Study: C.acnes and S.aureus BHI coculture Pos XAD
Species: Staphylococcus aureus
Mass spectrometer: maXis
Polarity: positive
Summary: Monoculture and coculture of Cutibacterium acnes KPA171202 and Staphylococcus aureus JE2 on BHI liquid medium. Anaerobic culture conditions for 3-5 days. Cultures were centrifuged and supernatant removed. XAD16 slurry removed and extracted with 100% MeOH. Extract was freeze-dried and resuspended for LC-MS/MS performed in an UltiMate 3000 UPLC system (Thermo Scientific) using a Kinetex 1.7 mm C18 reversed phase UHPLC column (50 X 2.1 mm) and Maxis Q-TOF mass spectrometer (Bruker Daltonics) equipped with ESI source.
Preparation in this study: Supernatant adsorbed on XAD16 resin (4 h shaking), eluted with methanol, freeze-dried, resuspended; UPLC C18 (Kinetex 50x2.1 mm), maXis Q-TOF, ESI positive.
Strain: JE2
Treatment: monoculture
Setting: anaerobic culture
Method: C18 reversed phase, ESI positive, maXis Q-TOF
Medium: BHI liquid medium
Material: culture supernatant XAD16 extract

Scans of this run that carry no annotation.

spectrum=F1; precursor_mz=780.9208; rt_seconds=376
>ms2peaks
344.1813 <100%>
437.1982 <65%>
229.1544 <61%>
583.3257 <49%>
536.2678 <47%>
338.1344 <37%>
452.1839 <36%>
244.1232 <36%>
409.2041 <34%>
169.1325 <32%>
245.1148 <32%>
230.1101 <30%>
584.3330 <21%>
227.1011 <21%>
537.2815 <20%>
166.0842 <20%>
229.1104 <19%>
473.2771 <18%>
635.3494 <18%>
636.3474 <16%>
326.2092 <15%>
779.3419 <15%>
438.2065 <15%>
455.2628 <14%>
263.1421 <12%>
217.1153 <12%>
778.3557 <12%>
345.1860 <11%>

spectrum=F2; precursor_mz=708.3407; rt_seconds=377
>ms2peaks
229.1533 <100%>
245.1117 <84%>
440.2468 <29%>
241.0790 <22%>
583.3204 <22%>
244.1287 <21%>
226.1539 <19%>
212.1023 <18%>
330.1262 <18%>
254.1465 <15%>
534.2185 <14%>
259.0856 <13%>
246.1177 <13%>
409.2415 <13%>
455.2653 <13%>
638.3433 <12%>
452.1836 <12%>
647.3018 <12%>
427.2646 <10%>
584.3286 <10%>
326.2039 <10%>
197.1286 <9%>
195.1146 <9%>
441.2586 <8%>
230.1129 <8%>
302.1394 <8%>
230.1526 <8%>
215.1398 <8%>

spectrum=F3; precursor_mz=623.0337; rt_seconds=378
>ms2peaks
540.0058 <100%>
623.0317 <96%>
477.9875 <44%>
558.0157 <33%>
475.9930 <24%>
393.9697 <22%>
455.9886 <22%>
541.0115 <13%>
331.9504 <13%>
413.9696 <12%>
415.9710 <11%>
229.1554 <10%>
351.9560 <10%>
289.9446 <7%>
373.9632 <6%>
333.9534 <6%>
269.9357 <5%>
478.9850 <5%>
211.1455 <5%>
230.1141 <5%>
244.1251 <5%>
309.9499 <4%>
287.9460 <4%>
395.9645 <4%>
391.9723 <4%>
457.9780 <4%>
559.0151 <4%>

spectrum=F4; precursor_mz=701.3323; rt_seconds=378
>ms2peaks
229.1516 <100%>
440.2498 <33%>
316.1158 <24%>
534.2201 <21%>
212.1007 <20%>
245.1101 <19%>
245.0730 <17%>
230.1590 <13%>
244.1311 <12%>
227.0643 <12%>
473.2778 <11%>
474.2757 <10%>
516.2151 <10%>
583.3267 <9%>
183.1441 <9%>
230.1202 <9%>
375.1403 <8%>
647.3007 <8%>
227.1030 <7%>
226.1557 <7%>
215.1378 <7%>
441.2478 <7%>
475.2711 <7%>
428.2112 <7%>
343.1944 <7%>
184.1069 <7%>
482.1890 <6%>
535.2201 <6%>

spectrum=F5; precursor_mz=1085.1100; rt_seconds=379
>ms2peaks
344.1800 <100%>
926.5016 <32%>
583.3208 <26%>
345.1841 <18%>
927.5065 <17%>
638.3501 <13%>
848.4500 <12%>
227.1034 <11%>
1032.6165 <11%>
584.3218 <10%>
472.2406 <10%>
1033.6085 <8%>
245.1162 <8%>
601.2700 <8%>
537.3018 <6%>
376.1863 <6%>
519.3002 <6%>
849.4531 <5%>
714.3503 <5%>
261.1226 <5%>
409.2616 <5%>
229.1517 <5%>
230.1117 <5%>
928.5225 <5%>
639.3537 <5%>
1025.5784 <4%>
473.2429 <4%>
455.2646 <4%>

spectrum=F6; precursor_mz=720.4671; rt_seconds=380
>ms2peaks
244.1301 <100%>
281.2223 <59%>
583.3265 <43%>
253.2249 <34%>
344.1807 <33%>
199.1046 <29%>
245.1281 <26%>
227.1018 <25%>
342.1826 <22%>
229.1547 <22%>
169.1331 <19%>
230.1152 <18%>
217.1334 <18%>
486.2656 <17%>
440.2489 <16%>
455.2627 <15%>
197.1270 <15%>
409.2393 <15%>
147.0768 <14%>
183.1482 <13%>
120.0811 <12%>
245.0767 <12%>
140.1407 <12%>
378.2753 <12%>
296.1976 <11%>
213.0837 <11%>
195.1121 <10%>
212.1027 <10%>

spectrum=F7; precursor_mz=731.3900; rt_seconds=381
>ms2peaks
245.1126 <100%>
583.3245 <32%>
536.2705 <30%>
437.2029 <25%>
229.1534 <20%>
344.1789 <15%>
584.3304 <14%>
227.1000 <12%>
244.1289 <11%>
169.1345 <11%>
246.1162 <11%>
455.2603 <10%>
438.2018 <10%>
635.3484 <9%>
230.1158 <9%>
342.1781 <8%>
338.1326 <8%>
638.3506 <7%>
409.2048 <7%>
296.1985 <7%>
215.1429 <7%>
508.2764 <7%>
211.1054 <7%>
427.2707 <7%>
682.4009 <7%>
343.1933 <7%>
537.2698 <6%>
474.7420 <6%>

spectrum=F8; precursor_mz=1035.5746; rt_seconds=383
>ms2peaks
245.1127 <100%>
583.3215 <32%>
827.4294 <29%>
828.4351 <18%>
1032.6094 <12%>
638.3522 <12%>
373.1721 <11%>
246.1145 <10%>
584.3249 <10%>
848.4511 <9%>
1033.6118 <7%>
849.4531 <6%>
537.3054 <6%>
308.1940 <5%>
409.2451 <5%>
829.4374 <4%>
356.1429 <4%>
455.2621 <4%>
639.3594 <4%>
585.3276 <4%>
926.4984 <4%>
440.2492 <3%>
344.1784 <3%>
215.1362 <3%>
374.1667 <3%>
244.1297 <3%>
472.2863 <3%>
620.3387 <3%>

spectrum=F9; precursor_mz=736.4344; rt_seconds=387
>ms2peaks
406.1930 <100%>
407.1969 <18%>
307.1258 <16%>
229.1535 <5%>
244.1288 <5%>
245.1108 <3%>
408.2010 <2%>
308.1335 <2%>
237.1238 <2%>
230.1132 <1%>
197.1303 <1%>
255.1131 <1%>
244.0947 <1%>
171.0725 <1%>
215.1334 <1%>
212.0999 <1%>
213.0811 <1%>
217.1353 <1%>
353.2267 <1%>
169.1313 <1%>

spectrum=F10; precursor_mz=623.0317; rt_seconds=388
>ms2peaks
623.0322 <100%>
540.0065 <97%>
477.9894 <40%>
558.0164 <34%>
475.9908 <21%>
393.9710 <20%>
455.9861 <19%>
415.9738 <14%>
413.9738 <14%>
331.9536 <13%>
229.1571 <12%>
541.0098 <10%>
326.2051 <10%>
351.9584 <9%>
457.9878 <7%>
291.9388 <7%>
509.2347 <6%>
395.9677 <6%>
353.9552 <5%>
478.9897 <5%>
309.9521 <5%>
289.9398 <5%>
329.9631 <5%>
559.0144 <4%>
352.9434 <4%>
333.9471 <4%>
290.9248 <4%>

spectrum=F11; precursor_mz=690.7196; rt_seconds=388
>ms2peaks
245.1130 <100%>
229.1534 <32%>
583.3264 <22%>
215.1364 <16%>
342.1789 <15%>
244.1310 <14%>
255.1068 <10%>
455.2628 <10%>
183.1118 <9%>
343.1904 <9%>
639.3493 <8%>
326.2069 <8%>
472.2918 <8%>
308.1992 <8%>
212.1053 <8%>
199.1045 <8%>
133.0837 <7%>
584.3248 <7%>
409.2419 <7%>
197.1300 <7%>
314.1854 <7%>
211.1464 <7%>
195.1108 <7%>
406.1959 <7%>
357.1767 <6%>
638.3592 <6%>
585.3188 <6%>
183.1499 <6%>

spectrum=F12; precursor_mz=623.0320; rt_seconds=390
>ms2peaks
540.0062 <100%>
623.0317 <93%>
273.1335 <43%>
477.9868 <42%>
558.0159 <31%>
475.9927 <27%>
301.1265 <25%>
211.1434 <22%>
455.9894 <22%>
393.9698 <22%>
183.1492 <21%>
326.2054 <16%>
331.9513 <14%>
229.1535 <14%>
415.9728 <13%>
413.9724 <12%>
541.0096 <9%>
351.9594 <9%>
269.9356 <7%>
206.0568 <6%>
329.9601 <6%>
457.9803 <6%>
395.9713 <6%>
287.9466 <5%>
353.9563 <5%>
289.9367 <5%>
245.1138 <5%>
476.9950 <4%>

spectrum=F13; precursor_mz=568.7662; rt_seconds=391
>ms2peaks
186.1233 <100%>
284.1232 <65%>
397.2089 <40%>
201.1225 <39%>
214.1188 <21%>
312.1528 <21%>
369.2122 <21%>
285.1285 <17%>
496.2760 <15%>
155.0818 <13%>
141.1025 <12%>
169.0977 <12%>
330.1640 <10%>
468.2855 <9%>
187.1252 <9%>
229.1509 <9%>
398.2107 <9%>
215.1380 <8%>
299.0962 <8%>
127.0856 <8%>
230.1164 <7%>
231.1037 <7%>
229.1187 <7%>
428.1440 <6%>
370.2115 <6%>
497.2337 <6%>
429.2326 <5%>
300.1574 <5%>

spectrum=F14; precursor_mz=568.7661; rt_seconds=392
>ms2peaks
186.1230 <100%>
284.1223 <80%>
201.1220 <44%>
397.2093 <39%>
312.1563 <38%>
369.2118 <27%>
214.1170 <25%>
496.2758 <17%>
330.1661 <16%>
141.1014 <15%>
155.0806 <14%>
187.1255 <14%>
169.0973 <14%>
285.1267 <13%>
300.1533 <12%>
229.1539 <10%>
266.1516 <10%>
127.0854 <9%>
256.1278 <9%>
230.1163 <9%>
215.1312 <8%>
429.2353 <8%>
155.1165 <7%>
299.0994 <7%>
398.2149 <6%>
313.1587 <6%>
497.2772 <6%>
244.1254 <5%>

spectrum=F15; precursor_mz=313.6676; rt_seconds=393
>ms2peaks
273.1322 <100%>
206.0549 <39%>
274.1354 <22%>
116.0720 <17%>
301.1285 <17%>
178.0619 <16%>
275.1409 <8%>
183.1447 <6%>
156.1033 <5%>
207.0585 <5%>
273.0988 <4%>
302.1324 <4%>
211.1510 <3%>
272.9838 <3%>
205.0735 <3%>
217.0765 <3%>
188.0484 <3%>
231.0835 <3%>
199.0804 <3%>
210.0948 <3%>
255.1284 <2%>
117.0796 <2%>
169.0937 <2%>
238.0873 <2%>
157.1037 <2%>
312.1281 <2%>
143.1156 <2%>
209.0551 <2%>

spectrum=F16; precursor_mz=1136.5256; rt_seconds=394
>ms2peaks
923.4100 <100%>
1136.5265 <97%>
825.4411 <50%>
924.4174 <43%>
397.2050 <37%>
709.3915 <34%>
496.2757 <32%>
610.3161 <29%>
826.4476 <26%>
1038.5526 <26%>
284.1262 <23%>
625.3170 <21%>
398.2097 <20%>
497.2765 <20%>
1039.5605 <16%>
497.2331 <15%>
229.1535 <14%>
583.3182 <14%>
344.1815 <13%>
214.1220 <12%>
925.4297 <12%>
827.4306 <11%>
1133.4933 <11%>
244.1303 <10%>
640.2953 <10%>
230.1130 <9%>
710.3876 <9%>
369.2191 <9%>

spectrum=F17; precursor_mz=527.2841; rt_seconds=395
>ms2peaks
245.1122 <100%>
229.1522 <45%>
342.1815 <31%>
297.1492 <22%>
455.2635 <18%>
244.1196 <17%>
358.2140 <15%>
472.2839 <14%>
255.1174 <14%>
246.1202 <14%>
120.0826 <13%>
314.1776 <13%>
155.0773 <12%>
525.2768 <12%>
132.1044 <12%>
281.1454 <10%>
183.1495 <10%>
110.0744 <9%>
348.1876 <9%>
201.1263 <9%>
230.1124 <9%>
324.1859 <9%>
379.1591 <9%>
217.1358 <8%>
427.2713 <8%>
247.1138 <8%>
486.2679 <8%>
260.1079 <7%>

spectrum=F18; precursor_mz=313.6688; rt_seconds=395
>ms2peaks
273.1345 <100%>
206.0532 <32%>
274.1329 <19%>
301.1292 <11%>
116.0700 <8%>
156.1015 <6%>
178.0609 <6%>
231.0862 <4%>
213.0660 <4%>
132.1031 <4%>
222.1208 <3%>
205.0695 <3%>
302.1314 <3%>
244.1369 <3%>
255.1559 <3%>
255.1246 <3%>
182.0612 <2%>
126.0549 <2%>
243.1360 <2%>
234.0765 <2%>
191.1075 <2%>
171.0899 <2%>
217.0584 <2%>
200.1249 <2%>
234.1320 <2%>
183.1438 <2%>
122.1028 <2%>
173.1001 <2%>

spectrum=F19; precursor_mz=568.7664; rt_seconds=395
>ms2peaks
186.1228 <100%>
284.1232 <70%>
397.2061 <40%>
201.1229 <37%>
312.1537 <28%>
214.1184 <26%>
369.2116 <23%>
169.0963 <15%>
496.2756 <13%>
330.1656 <12%>
187.1255 <11%>
285.1275 <11%>
266.1470 <10%>
155.0794 <10%>
141.1019 <9%>
429.2338 <9%>
468.2816 <8%>
256.1266 <7%>
398.2097 <7%>
428.1441 <6%>
300.1553 <6%>
202.1246 <6%>
497.2773 <5%>
127.0876 <5%>
229.1184 <5%>
183.1127 <5%>
370.2157 <5%>
383.1894 <4%>

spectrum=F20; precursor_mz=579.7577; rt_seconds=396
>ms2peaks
186.1232 <100%>
229.1536 <30%>
284.1214 <20%>
169.0948 <15%>
214.1186 <15%>
187.1259 <14%>
239.1406 <11%>
127.0866 <9%>
201.1221 <7%>
245.1134 <7%>
244.1251 <7%>
369.2151 <7%>
300.1544 <6%>
197.1225 <6%>
330.1653 <6%>
230.1584 <6%>
183.1494 <5%>
397.2102 <5%>
286.1729 <5%>
334.1483 <5%>
372.1882 <5%>
215.1330 <5%>
496.2780 <5%>
120.0768 <5%>
141.0995 <5%>
236.0922 <5%>
341.1428 <5%>
301.1531 <4%>

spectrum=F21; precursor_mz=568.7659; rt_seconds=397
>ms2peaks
186.1231 <100%>
284.1231 <68%>
397.2076 <44%>
201.1217 <32%>
312.1544 <31%>
214.1183 <26%>
369.2123 <17%>
169.0964 <15%>
496.2755 <15%>
155.0810 <13%>
266.1495 <10%>
141.1006 <10%>
285.1268 <10%>
398.2104 <9%>
330.1675 <9%>
429.2325 <8%>
187.1270 <8%>
468.2839 <7%>
127.0868 <7%>
313.1577 <6%>
299.1011 <6%>
256.1290 <6%>
300.1555 <5%>
428.1394 <5%>
229.1198 <5%>
370.2164 <4%>
173.1264 <4%>
183.1113 <4%>

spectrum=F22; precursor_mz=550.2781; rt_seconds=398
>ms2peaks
230.1122 <100%>
337.2224 <45%>
359.1613 <30%>
229.1528 <29%>
365.2184 <24%>
155.0809 <21%>
183.1498 <20%>
231.1138 <17%>
213.0865 <16%>
252.1340 <15%>
360.1654 <13%>
338.2206 <9%>
240.1690 <9%>
136.0751 <9%>
234.1112 <8%>
133.0602 <8%>
506.2306 <7%>
217.1318 <7%>
399.2035 <6%>
366.2207 <5%>
507.2206 <5%>
211.1432 <5%>
212.1051 <4%>
130.0473 <4%>
244.0988 <4%>
253.1405 <4%>
245.1384 <4%>
230.1585 <4%>

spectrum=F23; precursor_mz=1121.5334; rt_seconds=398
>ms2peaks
1121.5294 <100%>
594.3230 <23%>
365.2161 <13%>
344.1823 <10%>
595.3262 <8%>
583.3205 <7%>
230.1157 <7%>
245.1118 <7%>
366.2195 <6%>
1104.5132 <6%>
229.1586 <6%>
827.4172 <5%>
244.1334 <5%>
326.2055 <5%>
359.1698 <5%>
345.1803 <5%>
337.2227 <4%>
1105.5050 <4%>
781.4477 <4%>
373.1714 <4%>
211.1439 <4%>
261.1237 <3%>
596.3387 <3%>
338.2220 <3%>
284.1220 <3%>
871.4288 <3%>
1119.4583 <3%>
204.0888 <3%>

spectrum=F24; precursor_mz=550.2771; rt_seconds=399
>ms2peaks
230.1119 <100%>
337.2215 <48%>
359.1574 <34%>
365.2151 <34%>
155.0807 <30%>
183.1487 <30%>
229.1540 <28%>
213.0868 <18%>
231.1193 <11%>
240.1704 <11%>
136.0744 <9%>
244.0914 <8%>
252.1362 <8%>
234.1144 <7%>
217.1327 <7%>
241.0784 <6%>
184.1509 <6%>
338.2308 <6%>
366.2234 <6%>
331.1631 <6%>
133.0629 <6%>
399.1950 <6%>
120.0826 <6%>
232.1171 <5%>
268.1628 <5%>
214.0880 <5%>
360.1578 <5%>
337.1681 <5%>

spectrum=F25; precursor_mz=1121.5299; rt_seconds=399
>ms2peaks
1121.5303 <100%>
365.2168 <23%>
595.3266 <19%>
594.3281 <17%>
1104.5050 <10%>
337.2236 <9%>
440.2578 <9%>
583.3229 <9%>
230.1133 <7%>
245.1158 <7%>
926.4950 <7%>
1105.5183 <7%>
344.1828 <7%>
827.4285 <6%>
366.2202 <6%>
455.2587 <5%>
229.1531 <5%>
338.2290 <5%>
673.3513 <4%>
1119.4551 <4%>
781.4650 <4%>
215.1355 <4%>
309.1222 <4%>
496.2787 <4%>
1109.5491 <4%>
244.1284 <4%>
246.1262 <4%>
318.1442 <4%>

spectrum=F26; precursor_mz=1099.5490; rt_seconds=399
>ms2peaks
594.3254 <100%>
365.2171 <76%>
337.2220 <42%>
230.1135 <32%>
595.3267 <31%>
366.2231 <18%>
359.1569 <12%>
440.2474 <10%>
245.1121 <10%>
596.3304 <8%>
183.1453 <8%>
344.1842 <8%>
229.1556 <7%>
577.2927 <6%>
506.2201 <6%>
360.1598 <6%>
338.2280 <6%>
870.4489 <5%>
660.3226 <5%>
661.2984 <4%>
869.3236 <4%>
507.2296 <4%>
252.1346 <4%>
274.0979 <4%>
612.2261 <4%>
204.0853 <3%>
871.4531 <3%>
369.1453 <3%>

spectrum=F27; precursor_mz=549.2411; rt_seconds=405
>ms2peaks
229.1533 <100%>
211.1447 <22%>
355.1216 <19%>
230.1121 <18%>
241.0819 <17%>
230.1632 <14%>
244.0933 <14%>
136.0722 <12%>
373.1369 <11%>
216.1012 <11%>
101.0702 <11%>
484.1531 <11%>
159.0936 <10%>
227.0671 <10%>
354.1514 <10%>
390.1579 <10%>
284.1256 <10%>
337.1123 <10%>
240.1039 <9%>
116.0679 <9%>
305.1146 <9%>
258.1084 <9%>
183.1487 <9%>
199.0788 <9%>
261.1087 <9%>
169.1299 <9%>
244.1265 <9%>
181.1006 <9%>

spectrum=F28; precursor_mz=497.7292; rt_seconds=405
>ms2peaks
116.0697 <100%>
136.0764 <51%>
359.1211 <50%>
233.1262 <29%>
253.2247 <26%>
248.0895 <20%>
215.1388 <19%>
244.0907 <17%>
427.1840 <16%>
261.1252 <15%>
231.0655 <13%>
230.0735 <12%>
117.0738 <12%>
133.0604 <11%>
461.1688 <11%>
279.1308 <11%>
185.0516 <11%>
478.1846 <11%>
313.1124 <11%>
314.1066 <11%>
460.1762 <10%>
126.0241 <10%>
341.1090 <9%>
342.0968 <9%>
443.1642 <9%>
102.0574 <8%>
173.0904 <8%>
230.1150 <8%>

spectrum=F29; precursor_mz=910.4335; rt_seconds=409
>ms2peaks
910.4341 <100%>
797.3512 <11%>
229.1545 <6%>
798.3480 <4%>
230.1158 <4%>
383.2218 <3%>
384.2306 <3%>
344.1805 <3%>
359.1638 <3%>
244.1261 <3%>
245.1288 <2%>
405.2180 <2%>
245.1124 <2%>
331.1604 <2%>
799.3581 <2%>
230.1580 <2%>
268.1292 <2%>
215.1348 <2%>
213.1177 <1%>
428.2104 <1%>
700.3021 <1%>
385.2321 <1%>
649.3256 <1%>
682.2861 <1%>
473.2608 <1%>
519.2283 <1%>
341.1974 <1%>
204.1120 <1%>

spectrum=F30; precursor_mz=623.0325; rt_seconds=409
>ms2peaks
540.0060 <100%>
623.0300 <99%>
477.9890 <38%>
558.0156 <32%>
475.9964 <21%>
393.9687 <21%>
455.9879 <16%>
413.9747 <16%>
415.9724 <15%>
541.0141 <14%>
331.9526 <13%>
351.9584 <8%>
478.9889 <7%>
289.9399 <7%>
353.9523 <6%>
269.9331 <6%>
395.9637 <5%>
329.9583 <5%>
125.9916 <5%>
291.9357 <5%>
245.9354 <4%>
457.9864 <4%>
373.9618 <4%>
201.1237 <4%>
229.1521 <4%>
